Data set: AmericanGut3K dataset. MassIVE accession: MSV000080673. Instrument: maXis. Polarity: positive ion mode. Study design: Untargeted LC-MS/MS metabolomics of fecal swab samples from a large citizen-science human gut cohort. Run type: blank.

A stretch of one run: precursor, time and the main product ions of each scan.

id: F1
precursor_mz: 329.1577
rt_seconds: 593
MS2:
158.9642  6.7; 174.0120  7.2; 246.1279  6.7; 265.2583  5.6; 283.1490  14.4;
285.8187  7.5; 286.1548  4.3; 312.2142  4.5; 327.1701  5.3; 327.2153  21.6;
327.2621  7.2; 329.1566  100.0

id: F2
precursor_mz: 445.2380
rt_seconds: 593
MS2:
104.0220  5.5; 107.9615  3.5; 207.0380  5.8; 249.9581  3.9; 290.1419  4.9;
399.2365  8.1; 400.2178  2.8; 443.2269  4.9; 443.2988  20.9; 443.3386  29.8;
445.2406  100.0

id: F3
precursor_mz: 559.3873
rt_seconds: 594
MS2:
87.0446  10.1; 88.0448  4.7; 208.9092  9.1; 221.8607  4.2; 222.9725  5.1;
262.1696  4.1; 331.1808  4.1; 371.2384  6.2; 374.9776  5.4; 391.2213  7.5;
395.9977  4.6; 557.3760  8.3; 557.4367  5.5; 559.3792  100.0

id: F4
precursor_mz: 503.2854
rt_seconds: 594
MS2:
162.9046  3.5; 168.0747  5.2; 192.8904  4.5; 312.2966  4.3; 341.1831  4.9;
412.7418  5.6; 442.9727  3.5; 457.2707  3.5; 458.2779  3.4; 485.3396  4.3;
501.0286  4.3; 501.3401  20.7; 501.3770  4.9; 503.2812  100.0

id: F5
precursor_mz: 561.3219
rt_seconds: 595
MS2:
87.0448  4.0; 140.1749  3.5; 157.1275  3.8; 174.9569  3.7; 190.9016  3.4;
281.2983  6.6; 282.2788  16.1; 310.3105  16.3; 344.7972  3.6; 515.3318  8.0;
558.3727  5.3; 559.3790  94.1; 559.5181  44.0; 561.3271  100.0

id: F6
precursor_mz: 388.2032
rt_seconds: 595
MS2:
133.0847  19.1; 168.0800  21.0; 273.0805  11.1; 283.1572  14.2; 284.1449  13.6;
327.3085  13.6; 341.1908  45.7; 342.2053  9.9; 343.1967  11.7; 385.2302  10.5;
386.2599  37.0; 388.2010  100.0

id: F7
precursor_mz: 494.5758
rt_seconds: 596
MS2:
87.0312  50.8; 101.0730  58.7; 158.9642  100.0; 175.1090  44.4; 203.1211  63.5;
232.1715  42.8; 233.1781  55.6; 243.9429  55.6; 325.1256  49.2; 369.0302  39.7;
428.8639  49.2; 437.8477  44.4; 463.8179  54.0; 491.7132  52.4

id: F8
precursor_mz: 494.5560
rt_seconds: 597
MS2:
90.9757  87.8; 98.9861  53.1; 133.0982  53.1; 141.0531  57.2; 155.0131  57.2;
158.9620  75.5; 175.1495  57.2; 268.2917  57.2; 270.3141  53.1; 309.1114  100.0;
324.9868  61.3; 422.2353  53.1; 438.2051  57.2; 492.5521  53.1

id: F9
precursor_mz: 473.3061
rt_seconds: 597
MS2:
118.0833  2.2; 118.9756  3.5; 135.1124  3.5; 156.1146  3.4; 163.0001  3.7;
193.1675  2.8; 251.0455  2.6; 331.1815  3.0; 423.8224  3.2; 433.0161  3.1;
458.2777  2.3; 470.3203  3.4; 471.3290  100.0; 473.3031  22.1

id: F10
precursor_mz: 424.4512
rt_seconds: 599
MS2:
87.0439  17.7; 89.0606  16.7; 90.9769  44.0; 157.0483  9.6; 245.1342  11.5;
268.2964  7.7; 286.9845  15.3; 342.2574  15.3; 363.2492  13.4; 377.3252  12.0;
379.3080  25.4; 385.1890  8.1; 396.9598  12.0; 424.4560  100.0

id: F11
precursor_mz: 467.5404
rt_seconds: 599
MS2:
95.0850  4.4; 113.1280  4.8; 133.0874  4.6; 155.0544  7.3; 215.9851  3.8;
237.0828  5.9; 268.1622  7.0; 288.1624  4.4; 377.1827  4.6; 421.3595  7.1;
421.7893  4.4; 453.8687  4.0; 465.5358  4.2; 467.5355  100.0

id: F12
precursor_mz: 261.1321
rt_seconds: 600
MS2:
171.0318  8.5; 227.1000  14.4; 233.9003  5.6; 256.8913  5.1; 261.1328  100.0

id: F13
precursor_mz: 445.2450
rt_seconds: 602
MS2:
107.9647  4.8; 177.1167  4.3; 240.9915  3.8; 247.0960  3.5; 297.1753  4.4;
317.1364  3.2; 343.1637  2.8; 353.2261  4.3; 380.1632  4.4; 399.2386  18.7;
401.4324  3.8; 443.2999  16.1; 443.3338  10.2; 445.2415  100.0

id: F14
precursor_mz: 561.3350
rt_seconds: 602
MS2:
90.9754  5.4; 117.0821  6.8; 222.9746  5.6; 282.2769  5.6; 310.3142  19.2;
457.2795  9.0; 471.2213  8.6; 498.1478  6.1; 515.3188  13.1; 517.3726  6.8;
538.3340  7.2; 559.3851  100.0; 559.5136  52.3; 559.6144  5.9

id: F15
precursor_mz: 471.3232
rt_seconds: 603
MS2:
122.1023  5.5; 133.9811  5.3; 181.9456  4.9; 205.9532  3.8; 208.9126  4.7;
257.1184  4.0; 305.8484  4.0; 345.2379  4.9; 408.2813  3.6; 433.0230  4.9;
468.3741  4.2; 468.5381  16.1; 469.3105  4.0; 471.3260  100.0

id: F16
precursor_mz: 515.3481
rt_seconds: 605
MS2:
142.9963  4.7; 190.9035  5.1; 201.1217  6.2; 221.1359  6.0; 254.9931  5.6;
283.2563  7.0; 327.1948  7.1; 357.1463  5.1; 470.9348  5.5; 471.3373  5.6;
512.5186  7.7; 513.2675  6.6; 513.4496  5.1; 515.3491  100.0

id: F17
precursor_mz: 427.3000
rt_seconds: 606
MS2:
112.0489  3.3; 123.0775  3.9; 165.0872  5.3; 177.1107  3.9; 190.9698  3.4;
223.2069  4.0; 241.0875  4.4; 258.8843  3.9; 298.9999  4.9; 337.1398  3.4;
411.2502  3.7; 425.2875  7.9; 425.3658  6.2; 427.3029  100.0

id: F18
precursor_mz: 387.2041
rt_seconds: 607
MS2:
123.1117  3.7; 124.1200  3.1; 216.9232  6.6; 222.1602  5.3; 259.1440  4.9;
283.1516  3.9; 284.9728  4.0; 313.3386  2.8; 341.1894  4.9; 385.2564  17.3;
385.2908  16.1; 385.3475  3.1; 387.1991  100.0

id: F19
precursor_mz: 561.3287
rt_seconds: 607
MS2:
140.0653  4.2; 242.2831  4.5; 281.2970  4.5; 342.9301  3.9; 344.2225  4.8;
473.2989  4.3; 515.3184  11.8; 538.3399  4.5; 543.7794  4.6; 558.3733  4.6;
558.4138  6.6; 558.5135  8.4; 559.3802  100.0; 559.5177  56.9

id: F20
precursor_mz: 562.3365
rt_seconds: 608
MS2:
247.8798  10.0; 282.2804  23.9; 309.3314  9.8; 310.3043  38.6; 327.3438  11.3;
457.2845  9.8; 505.2662  7.8; 515.3206  12.0; 517.1776  7.3; 544.2043  7.1;
559.3789  100.0; 559.5192  64.3; 560.3853  49.2; 560.5178  28.8

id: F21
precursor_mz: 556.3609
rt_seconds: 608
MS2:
87.0430  15.6; 89.0567  16.7; 107.9644  12.9; 125.0855  12.9; 319.2292  17.2;
373.0870  14.5; 390.9445  13.4; 498.2003  18.3; 513.4160  15.1; 553.3345  100.0;
553.8546  22.6; 554.3691  41.4; 554.4305  52.1; 556.3689  36.0

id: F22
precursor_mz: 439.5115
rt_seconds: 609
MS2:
104.0237  11.7; 243.9092  9.3; 272.1220  9.8; 307.9734  14.0; 320.1359  9.8;
333.0018  14.5; 341.2582  11.7; 353.0549  19.2; 378.9497  10.7; 393.3355  12.2;
405.2934  13.1; 437.1993  100.0; 437.2814  17.8; 437.4777  10.3

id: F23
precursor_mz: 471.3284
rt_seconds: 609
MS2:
107.9638  5.1; 129.0576  5.7; 138.9071  4.3; 284.2696  4.5; 406.8281  5.5;
412.9969  4.5; 425.3373  5.7; 432.9904  6.3; 451.3509  5.7; 468.5392  16.9;
469.2299  6.7; 469.3186  4.3; 469.5433  4.1; 471.3292  100.0

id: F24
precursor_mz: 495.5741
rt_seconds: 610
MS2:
90.9744  2.9; 115.9626  2.8; 175.1130  3.4; 221.1119  3.1; 246.8026  3.0;
270.3117  4.0; 327.1900  3.8; 435.2012  3.9; 457.8402  3.7; 492.5505  2.9;
493.2330  3.9; 493.3264  4.4; 493.5424  5.0; 495.5681  100.0

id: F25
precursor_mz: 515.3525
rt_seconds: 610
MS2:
101.0726  4.6; 154.9836  5.9; 177.1112  5.0; 181.9550  8.8; 198.9781  9.4;
205.2050  7.3; 279.0300  5.1; 283.2593  5.9; 310.0991  5.3; 345.2661  6.2;
469.3170  5.1; 478.9916  4.6; 513.4993  7.0; 515.3550  100.0

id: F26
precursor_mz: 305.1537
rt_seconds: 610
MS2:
80.9469  4.4; 90.9756  4.4; 113.0600  17.2; 188.9298  6.5; 199.0164  5.0;
244.9808  5.5; 303.1106  20.6; 305.1561  100.0

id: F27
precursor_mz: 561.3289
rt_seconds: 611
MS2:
140.0669  3.0; 154.9933  3.1; 265.1650  3.3; 285.1398  3.2; 310.3118  6.9;
382.9715  5.4; 458.2847  3.2; 515.3196  9.4; 536.3553  3.7; 538.6871  4.2;
549.0963  4.3; 559.3830  83.5; 559.5181  34.7; 561.3275  100.0

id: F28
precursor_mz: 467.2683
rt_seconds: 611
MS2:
119.0879  52.6; 125.1294  64.9; 127.1503  42.1; 191.9703  54.4; 239.1472  61.4;
240.1474  50.9; 267.1487  57.9; 283.2639  43.9; 323.1746  52.6; 424.9849  47.4;
425.3039  43.9; 464.2857  45.6; 465.3089  66.7; 467.2616  100.0

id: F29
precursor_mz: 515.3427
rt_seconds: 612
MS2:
101.0672  60.8; 163.9348  66.6; 203.0321  45.1; 304.8280  53.0; 339.2398  45.1;
411.2761  76.5; 412.2447  47.0; 446.1822  47.0; 469.3059  100.0; 477.0123  49.0;
497.3267  56.9; 510.9284  45.1; 513.3453  53.0; 513.5069  72.5

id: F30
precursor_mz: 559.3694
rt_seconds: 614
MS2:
87.0410  54.2; 120.9755  30.1; 222.9725  36.1; 226.9234  41.0; 249.1132  31.3;
264.9861  37.4; 271.1203  36.1; 434.0874  37.4; 457.2834  44.6; 473.2714  31.3;
515.3185  100.0; 532.9816  31.3; 556.3727  74.7; 556.4067  41.0

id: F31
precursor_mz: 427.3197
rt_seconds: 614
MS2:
90.9762  100.0; 131.0850  28.4; 147.1168  39.2; 190.9024  59.5; 190.9697  40.6;
201.1000  62.2; 310.3118  29.7; 369.2323  31.1; 384.9958  51.3; 403.1852  28.4;
425.1873  63.5; 425.2432  62.2; 425.4637  36.5; 425.4923  39.2

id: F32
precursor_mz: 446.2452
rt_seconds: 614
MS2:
209.0360  19.4; 225.0525  15.2; 276.9868  12.0; 309.1893  12.6; 330.2005  13.6;
341.1920  20.4; 356.3359  14.1; 387.1635  21.0; 399.2379  80.2; 400.2700  17.3;
402.9794  17.3; 443.3000  42.9; 444.3356  21.5; 446.2444  100.0

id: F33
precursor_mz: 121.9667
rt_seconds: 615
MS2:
109.5138  9.7; 121.9661  100.0

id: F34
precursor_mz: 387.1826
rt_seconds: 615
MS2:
80.9481  13.6; 184.8918  8.6; 218.9104  9.1; 241.9758  11.9; 281.0789  10.3;
284.1502  11.5; 319.0096  12.8; 341.1890  37.9; 345.0072  15.6; 346.9753  15.2;
371.2265  8.2; 385.2131  9.1; 385.2571  100.0; 385.3914  8.2

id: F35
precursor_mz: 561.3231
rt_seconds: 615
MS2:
168.0783  3.2; 282.2826  2.9; 407.7022  3.1; 513.3356  3.5; 515.3145  3.3;
537.0195  3.1; 543.9543  2.5; 553.0414  2.7; 558.3752  4.6; 559.3837  68.9;
559.4590  3.5; 559.5151  40.2; 559.6078  2.7; 561.3271  100.0

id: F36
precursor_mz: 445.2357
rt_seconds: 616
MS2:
107.9681  17.1; 117.0881  23.8; 147.0845  16.5; 225.0590  15.9; 226.9490  20.7;
277.0678  18.3; 332.8214  15.9; 336.0742  14.6; 357.2204  16.5; 387.1563  16.5;
399.2346  87.9; 403.1679  15.9; 443.2897  100.0; 443.3304  24.4

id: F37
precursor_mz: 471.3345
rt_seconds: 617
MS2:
105.0712  3.9; 120.0830  3.2; 208.8824  3.4; 222.9787  4.2; 225.1068  5.4;
226.8962  3.8; 276.9469  3.7; 282.8110  3.2; 400.9995  3.9; 425.2857  3.5;
443.1042  3.5; 468.5465  9.6; 469.2435  4.2; 471.3289  100.0

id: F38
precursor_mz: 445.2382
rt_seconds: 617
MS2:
107.9654  3.7; 208.1039  5.5; 244.0665  3.2; 301.2600  3.1; 376.9744  4.3;
399.0719  3.5; 399.2415  9.6; 400.2390  4.1; 401.2424  3.7; 443.0132  4.7;
443.2647  7.7; 443.2975  12.1; 443.3371  17.0; 445.2425  100.0

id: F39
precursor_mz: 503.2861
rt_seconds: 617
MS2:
90.9794  4.0; 106.9515  4.1; 115.9590  4.3; 117.0866  3.1; 214.0359  5.4;
262.2584  4.7; 381.2175  5.4; 457.2784  17.2; 478.8336  4.6; 500.9446  3.7;
501.2631  3.4; 501.3258  12.5; 501.3778  11.8; 503.2834  100.0

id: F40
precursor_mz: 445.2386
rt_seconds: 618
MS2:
107.9648  3.2; 190.0787  3.9; 213.0598  2.6; 229.0105  4.5; 328.9680  4.0;
342.1623  3.1; 399.2365  14.8; 399.9779  3.4; 400.2609  3.1; 417.0198  2.9;
442.3578  6.3; 443.0129  4.6; 443.3361  9.3; 445.2364  100.0

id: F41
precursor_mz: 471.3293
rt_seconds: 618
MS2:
81.0662  5.0; 85.1004  2.8; 149.9501  2.9; 210.9352  2.9; 298.7924  2.9;
389.1374  3.9; 420.1124  3.0; 430.9800  2.7; 467.2072  3.0; 468.4143  3.8;
468.4518  6.9; 468.5421  15.8; 469.2068  2.9; 471.3316  100.0

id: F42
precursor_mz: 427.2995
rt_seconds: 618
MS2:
90.9733  4.8; 120.0769  5.0; 165.0896  6.6; 190.9008  9.8; 195.0976  5.0;
234.1146  4.6; 258.8857  7.3; 361.8233  5.7; 381.2180  7.8; 382.9360  5.0;
383.1620  5.0; 408.9142  6.4; 425.1607  4.6; 427.3021  100.0

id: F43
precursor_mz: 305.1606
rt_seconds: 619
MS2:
238.8553  5.9; 258.0067  12.3; 286.9483  6.7; 303.1419  16.5; 303.2181  4.5;
305.1562  100.0

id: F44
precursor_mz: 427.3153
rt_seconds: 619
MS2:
90.9739  100.0; 161.1161  61.7; 172.9748  70.2; 245.0309  68.1; 257.1143  57.5;
311.3029  59.6; 361.0313  44.7; 368.9574  51.0; 384.0165  51.0; 384.9875  42.6;
411.1006  55.3; 425.1468  78.7; 425.2680  95.7; 425.3210  51.0

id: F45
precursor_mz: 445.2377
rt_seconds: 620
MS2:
90.9766  7.3; 107.9665  7.0; 289.9612  5.1; 341.1899  6.8; 342.8267  5.1;
348.0467  4.2; 353.6756  4.0; 381.7069  5.8; 399.2481  8.2; 400.2366  5.2;
441.9698  5.4; 443.2979  23.9; 443.3339  12.0; 445.2397  100.0

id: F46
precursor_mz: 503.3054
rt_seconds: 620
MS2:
121.0620  25.6; 165.9319  47.7; 283.1506  23.3; 377.2688  24.4; 413.2634  27.9;
414.2813  33.7; 437.2562  22.1; 452.0140  20.9; 457.2815  100.0; 458.2783  30.2;
465.6500  40.7; 500.4965  33.7; 501.3053  58.1; 501.3631  46.5

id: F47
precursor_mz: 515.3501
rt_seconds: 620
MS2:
142.1668  100.0; 171.1386  55.3; 178.0047  89.3; 187.0345  93.6; 208.9634  59.6;
243.9517  42.6; 253.1390  63.8; 262.8035  44.7; 351.0168  59.6; 381.0897  61.7;
469.3199  40.4; 469.3416  53.2; 513.3406  42.6; 513.4005  95.7

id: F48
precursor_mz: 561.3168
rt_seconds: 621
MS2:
282.2794  8.3; 310.3017  6.2; 327.3578  4.6; 377.0159  3.8; 425.1120  3.5;
515.3231  5.5; 523.0078  3.5; 534.3243  4.5; 534.5287  3.5; 558.3679  5.9;
558.4872  3.5; 559.2799  5.2; 559.3771  100.0; 559.5206  46.9

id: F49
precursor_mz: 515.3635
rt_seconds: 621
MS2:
82.9470  4.9; 83.0853  5.2; 90.9760  6.9; 115.9596  5.5; 230.0983  4.3;
302.2843  4.2; 304.9776  5.4; 306.3664  4.9; 360.9877  4.7; 512.0203  4.2;
513.3389  6.9; 513.4928  5.0; 513.5275  4.7; 515.3579  100.0

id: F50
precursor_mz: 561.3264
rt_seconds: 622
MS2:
282.2837  9.0; 303.9462  4.4; 327.3385  4.6; 330.8447  4.2; 444.2771  4.0;
457.2839  5.8; 515.3303  4.4; 516.3221  5.3; 531.3278  3.8; 558.4086  6.3;
559.2446  3.8; 559.3853  93.6; 559.5233  37.7; 561.3237  100.0

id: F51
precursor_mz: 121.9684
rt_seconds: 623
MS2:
108.9468  6.8; 121.9654  100.0

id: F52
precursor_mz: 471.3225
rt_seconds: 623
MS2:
81.0651  17.9; 133.9729  41.7; 177.1308  16.0; 290.9645  14.1; 293.0424  23.7;
382.2617  14.1; 403.7867  14.7; 406.3399  14.1; 447.9567  23.7; 453.3297  17.9;
467.5499  20.5; 468.5406  100.0; 469.2107  25.0; 469.3102  16.0

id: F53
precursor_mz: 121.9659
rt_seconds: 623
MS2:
116.6793  11.6; 121.9664  100.0

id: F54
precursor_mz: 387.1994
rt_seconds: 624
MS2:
80.9499  5.0; 90.9697  3.7; 111.1158  3.1; 155.1046  2.7; 223.0880  2.7;
225.0376  2.0; 283.1508  3.3; 284.1541  2.1; 321.1243  2.0; 321.2338  3.1;
341.1977  11.0; 385.2525  20.0; 385.2865  8.7; 387.1991  100.0

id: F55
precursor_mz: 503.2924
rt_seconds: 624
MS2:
93.0728  37.0; 166.0941  25.0; 289.1876  34.8; 357.1822  23.9; 369.1598  27.2;
397.0964  21.7; 399.2306  35.9; 433.0146  30.4; 437.9783  39.1; 457.2816  57.6;
485.3423  23.9; 501.0001  23.9; 501.2750  34.8; 501.3683  100.0

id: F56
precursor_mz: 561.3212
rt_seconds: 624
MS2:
104.0234  4.5; 161.0200  4.5; 231.0554  5.0; 276.8210  4.7; 310.3165  6.8;
330.7831  4.9; 407.3066  5.6; 415.2338  4.6; 496.9830  6.4; 499.7715  6.5;
515.3115  7.3; 559.3825  74.0; 559.5212  62.5; 561.3253  100.0

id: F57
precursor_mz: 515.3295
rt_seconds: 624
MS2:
118.9971  54.6; 139.1074  56.8; 195.0067  54.6; 237.1069  45.5; 283.2565  50.0;
317.2083  56.8; 346.9056  43.2; 411.2690  56.8; 471.9762  100.0; 473.2666  59.1;
513.1244  65.9; 513.2145  56.8; 513.2896  72.7; 513.3411  50.0

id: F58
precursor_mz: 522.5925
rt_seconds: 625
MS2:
90.9760  62.5; 140.0571  60.0; 145.0046  62.5; 165.9297  100.0; 190.9001  95.0;
222.1516  65.0; 272.9979  67.5; 298.2752  62.5; 324.1904  70.0; 358.8200  55.0;
502.8509  82.5; 519.0312  47.5; 520.3307  47.5; 520.5488  55.0

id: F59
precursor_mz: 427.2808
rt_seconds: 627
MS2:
77.0076  55.4; 90.9763  35.7; 97.1012  37.5; 116.9719  58.9; 133.9737  41.1;
174.1452  51.8; 191.1092  44.6; 259.9597  37.5; 261.0904  48.2; 299.9608  42.8;
373.1811  46.4; 425.1906  100.0; 425.2225  53.6; 425.2837  44.6

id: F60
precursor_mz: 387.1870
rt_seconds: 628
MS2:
139.1126  9.6; 259.0950  13.7; 283.1563  23.4; 340.2258  14.2; 341.1928  57.4;
344.9795  8.6; 346.9799  25.4; 351.1512  11.7; 381.2032  10.2; 385.2597  100.0

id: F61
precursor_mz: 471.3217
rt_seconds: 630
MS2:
80.9481  55.8; 115.9655  44.2; 133.1001  60.4; 214.0814  72.1; 252.8904  55.8;
337.2311  44.2; 345.2292  58.1; 404.9744  55.8; 415.8083  51.2; 432.9884  51.2;
468.5446  100.0; 468.9842  58.1; 469.1685  74.4; 469.5395  90.7
